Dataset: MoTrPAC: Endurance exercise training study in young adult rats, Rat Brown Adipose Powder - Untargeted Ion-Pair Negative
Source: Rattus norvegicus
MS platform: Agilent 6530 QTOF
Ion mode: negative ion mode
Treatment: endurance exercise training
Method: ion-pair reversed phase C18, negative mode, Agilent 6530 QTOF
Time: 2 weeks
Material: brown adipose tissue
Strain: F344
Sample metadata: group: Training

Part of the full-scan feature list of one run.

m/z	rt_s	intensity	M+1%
806.050	592	6.5e3	27
1107.143	592	2.4e3	42
424.126	592	2.2e3	-
768.103	592	2.2e3	-
696.145	593	8.9e3	25
1026.096	593	8.1e3	33
662.103	593	6.9e3	28
771.078	593	6.4e3	28
540.055	593	4.8e3	22
725.099	593	3.1e3	30
1189.115	593	3.0e3	72
1124.065	593	2.4e3	-
523.991	594	1.1e4	-
545.974	594	4.0e3	-
1129.097	594	3.1e3	55
912.074	594	2.1e3	37
1135.110	595	7.1e3	54
788.001	595	6.9e3	27
1193.048	595	5.7e3	26
1169.099	595	3.4e3	48
1089.130	595	3.3e3	35
973.004	595	2.9e3	-
657.058	596	9.9e3	23
594.063	596	8.1e3	23
1043.073	596	4.2e3	45
1145.168	596	3.6e3	39
905.966	596	3.6e3	22
530.009	596	3.4e3	26
441.042	596	3.0e3	-
525.948	596	2.7e3	-
969.099	596	2.2e3	39
918.998	597	4.6e3	38
891.005	597	4.4e3	-
526.966	597	3.3e3	-
773.085	597	2.9e3	35
699.031	597	2.4e3	41
637.058	597	2.4e3	-
869.048	597	2.3e3	34
532.982	598	1.0e4	18
617.960	598	4.0e3	-
614.927	598	2.5e3	19
980.931	598	2.4e3	46
550.903	598	2.2e3	-
780.035	599	7.9e3	30
353.005	599	5.5e3	-
376.119	599	5.0e3	-
802.017	599	3.1e3	-
553.903	599	2.8e3	-
673.969	599	2.6e3	30
640.031	600	7.5e3	27
662.015	600	3.6e3	30
298.070	601	3.1e3	-
213.002	601	2.3e3	-
435.959	601	2.2e3	-
805.145	602	7.7e3	47
405.028	602	5.7e3	-
275.997	602	4.3e3	-
297.979	602	2.7e3	-
1111.167	603	5.8e3	47
876.164	603	2.2e3	-
1089.185	604	9.1e3	42
389.078	604	6.1e3	-
604.105	604	3.5e3	-
1133.150	604	3.0e3	40
790.037	604	2.5e3	-
706.120	605	6.9e3	34
246.017	605	2.5e3	-
791.098	605	2.3e3	41
493.106	606	8.4e3	29
916.212	607	6.6e3	47
605.135	607	3.2e3	30
871.230	609	3.2e3	40
964.229	611	5.6e3	42
644.148	611	3.6e3	27
803.839	611	2.5e3	-
455.098	612	1.1e4	26
399.100	612	7.0e3	21
338.989	612	3.8e3	-
326.193	612	3.4e3	-
124.985	614	5.3e3	-
467.182	614	3.0e3	-
612.148	615	2.3e3	-
141.017	616	2.8e3	-
422.088	617	6.9e3	17
217.003	619	2.6e3	-
161.914	621	2.7e3	-
443.252	621	2.5e3	-
1051.947	622	5.5e3	37
996.012	622	4.0e3	-
225.926	622	3.5e3	-
1062.019	622	3.0e3	-
965.999	622	2.7e3	-
955.971	622	2.6e3	-
345.135	623	6.2e3	-
143.991	623	2.7e3	-
311.050	623	2.2e3	-
289.068	624	2.6e3	-
522.987	624	2.5e3	-
629.156	625	8.4e3	27
403.009	625	8.3e3	-
388.061	625	7.9e3	21
410.043	625	7.0e3	17
607.174	625	6.2e3	25
495.021	625	3.5e3	-
517.003	625	3.2e3	-
854.044	625	2.5e3	36
128.036	625	2.4e3	-
432.024	625	2.2e3	-
832.060	626	4.9e3	35
651.140	626	4.1e3	28
653.154	626	3.0e3	-
673.120	626	2.2e3	34
971.201	627	2.1e3	48
493.106	629	2.1e3	31
172.992	631	4.4e3	-
543.965	631	3.7e3	-
462.067	632	3.4e3	-
401.899	632	3.1e3	-
316.921	632	3.1e3	-
515.089	633	9.6e3	23
713.256	633	9.1e3	59
600.066	633	4.8e3	-
798.234	633	4.8e3	67
509.140	633	4.0e3	30
896.092	633	3.8e3	36
512.115	633	3.3e3	-
883.212	633	2.9e3	-
571.854	633	2.7e3	-
594.050	633	2.4e3	-
795.260	633	2.3e3	-
874.110	634	3.9e3	38
628.936	634	3.2e3	-
486.876	634	2.9e3	-
130.944	634	2.7e3	-
685.045	634	2.6e3	-
231.943	634	2.2e3	-
612.947	635	1.1e4	19
634.930	635	5.5e3	-
719.908	635	5.1e3	-
804.884	635	3.4e3	-
697.925	635	2.6e3	-
1034.968	635	2.3e3	-
889.863	635	2.3e3	-
589.921	635	2.1e3	-
443.126	636	9.9e3	21
347.149	636	5.2e3	-
850.111	636	2.8e3	28
549.952	636	2.6e3	-
792.947	637	8.0e3	16
877.924	637	3.8e3	-
1195.930	637	2.3e3	-
1129.986	638	9.5e3	46
1151.970	638	5.5e3	40
701.952	638	3.8e3	-
1173.950	638	3.5e3	-
1145.974	638	3.5e3	-
786.929	638	2.6e3	-
720.966	638	2.3e3	-
698.987	638	2.1e3	27
1086.023	639	1.1e4	35
782.134	639	5.4e3	32
679.968	639	3.6e3	35
1123.994	639	3.6e3	-
1084.978	639	3.3e3	-
678.952	639	2.8e3	-
1062.997	639	2.4e3	49
1106.961	639	2.3e3	-
616.977	639	2.1e3	27
771.119	640	9.2e3	41
793.102	640	5.9e3	33
1102.017	640	3.6e3	40
878.078	640	2.4e3	-
832.100	641	7.0e3	29
1193.134	641	2.5e3	47
828.113	643	3.3e3	32
1035.173	644	7.3e3	42
885.092	644	3.2e3	51
593.020	644	3.0e3	-
506.090	644	2.4e3	-
1002.200	644	2.1e3	70
621.037	646	1.1e4	26
976.086	646	4.6e3	-
312.999	647	5.1e3	-
483.965	647	2.8e3	23
326.193	647	2.6e3	-
621.058	650	6.0e3	-
1011.971	650	3.3e3	-
417.132	650	2.9e3	-
1033.955	650	2.1e3	-
989.989	651	3.7e3	-
426.036	651	2.8e3	-
528.990	652	4.9e3	-
634.951	652	4.4e3	-
776.135	652	4.3e3	-
989.957	655	3.7e3	26
1090.885	655	2.1e3	-
625.941	656	2.7e3	-
1045.958	656	2.2e3	-
1072.913	657	6.2e3	43
1042.950	657	3.5e3	33
1028.003	657	3.3e3	-
907.093	657	2.3e3	40
1043.451	657	2.2e3	-
771.948	658	9.7e3	20
521.007	658	6.1e3	-
561.908	658	4.8e3	31
1028.980	658	3.9e3	32
793.930	658	2.6e3	-
587.980	658	2.1e3	-
1068.904	659	8.7e3	34
1159.040	659	6.9e3	37
264.952	659	2.7e3	-
1063.903	659	2.5e3	41
835.041	660	7.6e3	30
590.929	661	6.4e3	24
739.203	661	4.3e3	45
618.923	661	2.2e3	-
1087.877	662	5.6e3	38
426.022	662	3.2e3	24
529.975	662	2.4e3	-
1078.930	663	7.8e3	36
748.115	663	6.5e3	-
549.953	663	3.4e3	-
1100.911	664	3.9e3	33
643.878	664	3.0e3	-
1122.894	664	2.9e3	31
1109.858	664	2.5e3	46
462.192	665	5.8e3	-
719.908	665	5.5e3	-
634.930	666	5.5e3	-
697.925	666	2.4e3	-
804.886	667	3.4e3	-
749.925	670	6.1e3	47
889.863	670	2.7e3	-
187.007	671	5.2e3	-
486.876	672	2.4e3	-
401.899	672	2.3e3	-
128.950	672	2.2e3	-
800.145	673	9.1e3	38
100.934	673	5.9e3	-
194.989	673	4.8e3	-
395.149	673	4.2e3	26
241.011	673	3.8e3	-
62.988	673	3.6e3	-
571.853	673	2.9e3	-
656.832	673	2.5e3	-
346.055	673	2.4e3	-
115.920	674	5.8e3	-
823.124	674	4.3e3	27
116.928	674	3.1e3	-
822.125	674	3.0e3	-
792.174	674	2.9e3	33
459.194	674	2.2e3	-
1146.069	675	7.9e3	52
951.134	675	6.4e3	60
1042.221	675	6.1e3	42
945.132	675	5.1e3	37
161.914	675	3.6e3	-
125.982	675	2.8e3	-
112.986	675	2.6e3	-
1159.103	676	5.9e3	42
561.541	676	5.8e3	20
63.993	676	4.8e3	-
126.989	676	4.1e3	-
1122.092	676	2.3e3	-
1137.122	677	1.1e4	44
226.995	677	3.3e3	-
1108.626	677	3.2e3	185
1097.633	678	9.4e3	82
1121.155	678	2.9e3	-
546.076	679	8.8e3	36
1127.094	679	5.6e3	40
1104.149	679	5.1e3	77
1131.105	679	2.6e3	40
59.014	681	9.6e3	-
1014.152	681	9.5e3	37
940.621	682	7.8e3	73
951.614	682	3.1e3	65
1036.132	682	2.8e3	35
1171.644	683	6.4e3	86
382.549	683	4.1e3	-
867.046	683	2.9e3	47
799.084	683	2.3e3	68
852.140	684	9.7e3	28
1182.634	684	6.1e3	92
999.318	684	4.9e3	44
1193.625	684	3.6e3	105
866.029	684	2.1e3	-
798.094	685	3.0e3	-
889.028	685	2.3e3	-
1064.999	686	4.7e3	24
1149.978	687	3.3e3	-
161.914	687	3.0e3	-
339.300	687	2.8e3	35
399.322	688	5.9e3	31
402.297	688	5.2e3	23
612.947	689	3.7e3	-
685.132	689	3.0e3	45
549.169	689	2.8e3	-
852.091	690	8.8e3	33
915.074	690	8.1e3	33
937.056	690	7.4e3	32
1022.033	690	5.0e3	45
432.181	690	4.6e3	25
1107.011	690	3.3e3	38
780.122	690	2.2e3	-
1191.987	690	2.2e3	58
1055.346	691	5.0e3	46
366.265	692	8.4e3	33
369.240	692	2.4e3	-
404.150	692	2.4e3	-
927.123	693	2.2e3	51
818.012	694	5.9e3	60
1155.234	694	2.1e3	42
866.159	695	1.1e4	36
888.141	695	2.5e3	36
910.147	695	2.2e3	42
115.921	696	4.7e3	-
560.591	699	4.8e3	48
1166.151	699	4.5e3	42
1188.133	699	2.7e3	55
343.260	699	2.7e3	-
1144.168	700	9.0e3	34
212.979	701	1.1e4	10
477.184	701	5.9e3	22
168.989	701	5.8e3	-
719.908	703	2.2e3	-
784.150	704	5.5e3	34
357.312	704	2.7e3	25
1104.176	705	2.1e3	56
756.183	706	5.9e3	29
201.023	707	1.1e4	10
485.333	707	2.7e3	36
736.108	708	2.5e3	55
339.302	710	9.5e3	25
822.134	710	3.7e3	27
259.001	710	2.6e3	-
316.921	714	7.4e3	-
180.990	714	2.3e3	-
244.986	716	3.4e3	-
343.260	718	4.2e3	26
276.993	719	2.4e3	-
571.854	720	7.5e3	-
486.876	720	7.1e3	-
656.831	720	6.9e3	-
996.743	720	3.7e3	-
741.809	721	5.6e3	-
911.764	721	4.6e3	-
357.312	721	3.4e3	-
1166.698	721	2.5e3	-
880.175	721	2.3e3	27
826.787	723	6.1e3	-
401.899	724	5.3e3	-
1081.718	724	4.1e3	-
143.992	726	2.7e3	-
1160.679	726	2.2e3	-
305.023	726	2.2e3	-
432.272	727	7.0e3	29
299.007	728	5.5e3	-
565.838	728	4.8e3	-
383.984	728	4.6e3	-
465.989	728	2.9e3	-
217.004	729	9.5e3	-
381.010	729	4.7e3	33
770.198	729	4.6e3	36
222.953	729	4.6e3	-
463.016	729	3.7e3	-
814.752	729	3.1e3	-
301.982	729	2.8e3	-
457.001	729	2.6e3	-
377.967	729	2.6e3	-
209.948	729	2.1e3	-
858.131	730	7.5e3	34
219.978	730	6.5e3	-
310.905	730	5.4e3	-
729.776	730	2.5e3	-
984.708	730	2.3e3	-
959.074	730	2.3e3	44
374.994	731	3.8e3	-
889.061	731	2.8e3	37
937.091	731	2.7e3	-
474.843	731	2.6e3	-
808.030	731	2.4e3	25
644.798	732	3.4e3	-
559.820	732	2.5e3	-
480.860	733	4.5e3	-
395.882	734	5.9e3	-
389.241	735	4.2e3	23
650.815	737	5.2e3	-
848.151	737	5.1e3	34
430.329	739	3.9e3	26
386.230	739	2.4e3	-
820.769	740	3.7e3	-
905.747	741	3.1e3	-
210.150	742	5.5e3	-
408.056	742	3.3e3	-
1075.703	742	2.9e3	-
990.724	742	2.6e3	-
343.261	743	2.7e3	-
226.144	743	2.5e3	-
